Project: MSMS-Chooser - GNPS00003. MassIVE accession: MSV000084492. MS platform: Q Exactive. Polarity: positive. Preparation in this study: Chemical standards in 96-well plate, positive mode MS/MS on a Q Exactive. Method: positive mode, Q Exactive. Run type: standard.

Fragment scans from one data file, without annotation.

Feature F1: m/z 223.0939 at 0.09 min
64.015 (4) 84.960 (8) 121.845 (4) 125.021 (7) 163.073 (10) 191.105 (7) 203.770 (4) 223.094 (100)

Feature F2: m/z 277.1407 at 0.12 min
60.087 (4) 76.921 (3) 89.944 (4) 90.974 (4) 104.923 (4) 110.123 (4) 190.974 (5) 211.050 (5) 235.170 (6) 248.925 (5) 262.929 (15) 277.141 (100)

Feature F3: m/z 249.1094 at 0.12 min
53.024 (4) 68.056 (6) 79.948 (6) 84.960 (10) 109.928 (5) 126.901 (9) 161.094 (6) 168.924 (6) 203.104 (19) 217.231 (6) 243.037 (7) 249.110 (100)

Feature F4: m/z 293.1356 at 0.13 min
69.918 (5) 82.049 (4) 90.977 (5) 123.042 (7) 134.936 (5) 196.776 (5) 198.203 (5) 235.094 (12) 275.126 (11) 293.136 (100)

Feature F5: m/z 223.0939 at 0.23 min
95.932 (5) 175.087 (6) 205.084 (10) 223.094 (100)

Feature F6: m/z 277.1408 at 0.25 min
111.015 (4) 142.110 (4) 180.234 (4) 189.088 (5) 210.969 (4) 234.934 (5) 262.928 (19) 272.207 (4) 277.141 (100)

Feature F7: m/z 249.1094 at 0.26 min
63.891 (6) 95.086 (6) 98.925 (7) 101.130 (7) 129.881 (6) 161.095 (7) 167.884 (7) 191.068 (16) 192.912 (11) 203.104 (18) 207.191 (7) 237.818 (7) 249.110 (100)

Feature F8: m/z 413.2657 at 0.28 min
66.005 (6) 84.070 (6) 105.989 (6) 106.022 (7) 121.897 (6) 123.042 (10) 139.168 (7) 189.017 (10) 193.885 (7) 287.761 (7) 301.141 (26) 339.923 (8) 362.913 (9) 413.266 (100)

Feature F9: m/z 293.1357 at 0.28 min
67.886 (5) 123.080 (6) 233.115 (8) 235.094 (7) 264.966 (5) 269.870 (5) 293.136 (100)
